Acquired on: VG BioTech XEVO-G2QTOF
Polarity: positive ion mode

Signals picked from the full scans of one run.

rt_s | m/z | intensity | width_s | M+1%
4 | 159.964 | 4.0e2 | 1 | -
4 | 182.988 | 5.0e2 | 1 | -
6 | 113.965 | 6.0e2 | 3 | -
6 | 117.935 | 3.6e2 | 1 | -
8 | 186.959 | 7.2e2 | 1 | 14
8 | 159.966 | 4.5e2 | 2 | -
9 | 143.961 | 4.2e2 | 1 | -
10 | 145.929 | 3.4e2 | 2 | -
11 | 182.985 | 6.1e2 | 10 | -
11 | 163.940 | 5.8e2 | 1 | 16
12 | 186.956 | 9.2e2 | 12 | -
13 | 163.941 | 5.8e2 | 2 | -
14 | 163.937 | 4.7e2 | 1 | -
16 | 135.948 | 5.7e2 | 2 | -
16 | 163.940 | 4.1e2 | 1 | -
16 | 159.963 | 3.7e2 | 1 | -
17 | 159.968 | 3.4e2 | 1 | -
18 | 143.957 | 4.1e2 | 1 | -
18 | 159.965 | 4.4e2 | 1 | -
18 | 163.940 | 5.0e2 | 2 | -
18 | 182.987 | 5.3e2 | 3 | -
20 | 159.966 | 4.7e2 | 1 | -
22 | 117.934 | 3.5e2 | 3 | -
23 | 159.969 | 4.1e2 | 1 | -
23 | 143.959 | 3.6e2 | 1 | -
23 | 159.965 | 4.4e2 | 1 | -
23 | 186.956 | 8.6e2 | 8 | -
24 | 163.940 | 4.8e2 | 5 | -
24 | 182.983 | 5.8e2 | 1 | -
24 | 118.942 | 4.1e2 | 1 | -
26 | 143.957 | 4.1e2 | 4 | -
26 | 182.984 | 4.7e2 | 9 | -
26 | 159.964 | 3.4e2 | 2 | -
27 | 113.961 | 3.9e2 | 1 | -
27 | 159.967 | 4.2e2 | 1 | -
27 | 117.935 | 4.0e2 | 1 | -
28 | 113.964 | 5.0e2 | 6 | -
28 | 118.942 | 4.8e2 | 2 | -
28 | 128.954 | 3.6e2 | 1 | -
28 | 117.933 | 5.1e2 | 1 | -
29 | 143.961 | 4.3e2 | 1 | -
31 | 163.942 | 3.5e2 | 1 | -
32 | 113.963 | 6.3e2 | 2 | -
34 | 143.961 | 3.7e2 | 2 | -
34 | 182.987 | 6.1e2 | 3 | 15
34 | 186.956 | 8.3e2 | 10 | -
35 | 163.940 | 4.5e2 | 8 | -
35 | 182.987 | 5.2e2 | 1 | -
36 | 159.968 | 4.1e2 | 1 | -
38 | 135.945 | 7.3e2 | 16 | -
38 | 163.939 | 3.6e2 | 1 | -
38 | 182.985 | 5.0e2 | 3 | -
40 | 118.943 | 3.7e2 | 4 | -
41 | 113.964 | 5.0e2 | 4 | -
41 | 117.934 | 3.5e2 | 2 | -
41 | 163.939 | 4.4e2 | 1 | -
42 | 183.966 | 6.3e2 | 0 | -
43 | 297.945 | 4.2e2 | 1 | -
43 | 271.950 | 3.9e2 | 1 | -
43 | 106.999 | 3.8e2 | 1 | -
43 | 255.945 | 3.4e2 | 1 | -
43 | 754.870 | 4.1e2 | 1 | -
43 | 272.945 | 3.7e2 | 1 | -
43 | 157.017 | 5.5e2 | 2 | -
43 | 497.908 | 4.0e2 | 1 | -
44 | 287.958 | 5.0e2 | 1 | -
44 | 610.904 | 3.8e2 | 0 | -
44 | 452.906 | 1.0e3 | 1 | -
44 | 697.868 | 4.6e2 | 1 | -
44 | 451.915 | 3.9e2 | 1 | -
44 | 614.883 | 3.5e2 | 1 | -
44 | 496.909 | 9.7e2 | 1 | -
44 | 158.014 | 5.1e2 | 1 | -
44 | 157.010 | 3.5e2 | 1 | -
44 | 287.963 | 6.3e2 | 1 | -
44 | 811.852 | 5.2e2 | 1 | -
44 | 468.922 | 3.9e2 | 1 | -
44 | 451.906 | 8.3e2 | 2 | -
44 | 415.876 | 3.9e2 | 2 | -
44 | 698.890 | 3.8e2 | 1 | -
44 | 423.955 | 3.7e2 | 1 | -
44 | 140.961 | 5.5e2 | 3 | -
44 | 499.908 | 4.2e2 | 1 | -
44 | 123.040 | 3.8e2 | 1 | -
44 | 298.947 | 6.3e2 | 1 | -
44 | 413.870 | 5.8e2 | 2 | -
44 | 413.920 | 5.8e2 | 2 | -
44 | 614.892 | 5.5e2 | 1 | -
44 | 813.853 | 3.6e2 | 3 | -
45 | 413.926 | 7.7e2 | 1 | -
45 | 287.959 | 6.8e2 | 1 | -
45 | 870.834 | 3.5e2 | 1 | -
45 | 265.015 | 1.0e3 | 1 | -
45 | 66.019 | 7.4e2 | 3 | -
45 | 870.851 | 6.0e2 | 1 | -
45 | 315.955 | 5.5e2 | 3 | -
45 | 538.880 | 4.0e2 | 1 | -
45 | 812.867 | 3.4e2 | 1 | -
45 | 272.944 | 5.6e2 | 2 | -
45 | 298.936 | 4.4e2 | 1 | -
45 | 727.874 | 4.0e2 | 1 | -
45 | 337.969 | 5.1e2 | 1 | -
45 | 453.901 | 4.8e2 | 1 | -
45 | 583.399 | 4.4e2 | 3 | -
45 | 500.905 | 4.3e2 | 3 | -
45 | 423.950 | 4.1e2 | 1 | -
45 | 855.346 | 3.8e2 | 2 | -
45 | 897.850 | 3.5e2 | 2 | -
45 | 926.831 | 3.4e2 | 3 | -
45 | 219.985 | 9.9e2 | 4 | -
45 | 243.999 | 9.9e2 | 2 | -
45 | 314.955 | 9.5e2 | 4 | -
45 | 297.944 | 6.7e2 | 2 | -
45 | 414.925 | 5.0e2 | 2 | -
45 | 841.854 | 4.7e2 | 3 | -
45 | 982.823 | 4.2e2 | 3 | 99
45 | 857.346 | 3.6e2 | 1 | -
45 | 614.880 | 7.8e2 | 1 | -
45 | 107.001 | 7.7e2 | 4 | -
45 | 470.912 | 7.1e2 | 2 | -
45 | 525.895 | 6.7e2 | 1 | -
45 | 158.009 | 5.4e2 | 1 | -
45 | 297.940 | 5.1e2 | 1 | -
45 | 498.891 | 4.9e2 | 1 | -
45 | 898.841 | 4.1e2 | 1 | 84
45 | 454.904 | 3.9e2 | 1 | -
45 | 784.858 | 3.9e2 | 1 | -
45 | 696.884 | 3.5e2 | 3 | 61
45 | 356.933 | 8.9e2 | 3 | -
45 | 83.038 | 4.4e2 | 1 | -
45 | 854.851 | 4.0e2 | 3 | -
45 | 798.369 | 3.9e2 | 1 | -
45 | 840.834 | 3.5e2 | 1 | -
45 | 754.369 | 3.5e2 | 2 | -
45 | 797.856 | 3.4e2 | 2 | 119
45 | 527.904 | 8.8e2 | 3 | -
45 | 697.878 | 5.4e2 | 3 | -
45 | 925.832 | 4.7e2 | 1 | 72
45 | 727.866 | 4.6e2 | 1 | -
45 | 699.878 | 4.4e2 | 3 | -
45 | 855.846 | 4.2e2 | 3 | -
45 | 724.871 | 3.8e2 | 2 | -
45 | 683.875 | 3.4e2 | 3 | -
45 | 288.958 | 9.0e2 | 4 | 25
45 | 911.832 | 4.2e2 | 1 | -
45 | 471.910 | 4.1e2 | 2 | -
45 | 839.859 | 3.9e2 | 3 | -
46 | 755.859 | 7.4e2 | 3 | 63
46 | 753.864 | 5.6e2 | 3 | -
46 | 66.021 | 5.4e2 | 1 | -
46 | 414.919 | 4.9e2 | 1 | -
46 | 869.848 | 8.7e2 | 2 | 49
46 | 586.895 | 5.6e2 | 2 | -
46 | 74.033 | 4.7e2 | 2 | -
46 | 74.530 | 4.2e2 | 2 | -
46 | 538.891 | 4.1e2 | 1 | -
46 | 856.349 | 4.1e2 | 1 | -
46 | 537.893 | 3.7e2 | 1 | -
46 | 424.954 | 3.4e2 | 2 | -
46 | 228.968 | 9.5e2 | 3 | -
46 | 754.864 | 9.0e2 | 3 | 49
46 | 868.846 | 8.4e2 | 3 | -
46 | 287.961 | 6.8e2 | 2 | -
46 | 113.009 | 6.3e2 | 4 | -
46 | 423.957 | 5.3e2 | 2 | -
46 | 536.892 | 5.1e2 | 2 | -
46 | 425.952 | 4.5e2 | 1 | -
46 | 337.972 | 4.4e2 | 2 | -
46 | 267.015 | 3.9e2 | 3 | -
46 | 752.869 | 3.7e2 | 1 | -
46 | 641.388 | 3.6e2 | 1 | -
46 | 497.907 | 1.0e3 | 2 | -
46 | 243.997 | 8.4e2 | 2 | -
46 | 243.002 | 8.2e2 | 3 | -
46 | 470.916 | 6.1e2 | 2 | 49
46 | 528.903 | 6.0e2 | 3 | -
46 | 469.917 | 4.8e2 | 3 | -
46 | 287.958 | 6.6e2 | 1 | -
46 | 414.916 | 4.6e2 | 1 | -
46 | 100.024 | 4.3e2 | 3 | -
46 | 213.915 | 4.2e2 | 2 | -
46 | 856.838 | 4.0e2 | 1 | -
46 | 740.874 | 3.7e2 | 2 | -
46 | 855.858 | 3.5e2 | 2 | -
46 | 158.012 | 8.2e2 | 1 | -
46 | 240.953 | 6.9e2 | 4 | -
46 | 297.945 | 5.9e2 | 1 | -
46 | 186.959 | 5.0e2 | 1 | -
46 | 754.842 | 4.9e2 | 1 | -
46 | 160.992 | 4.7e2 | 2 | -
46 | 869.842 | 6.5e2 | 1 | -
46 | 231.927 | 5.5e2 | 3 | -
46 | 867.850 | 4.2e2 | 1 | -
46 | 254.942 | 3.9e2 | 2 | -
46 | 615.889 | 3.7e2 | 2 | -
46 | 755.878 | 3.5e2 | 1 | -
46 | 106.004 | 7.2e2 | 3 | -
46 | 527.915 | 6.5e2 | 1 | -
46 | 644.893 | 5.5e2 | 1 | -
46 | 812.853 | 4.6e2 | 0 | -
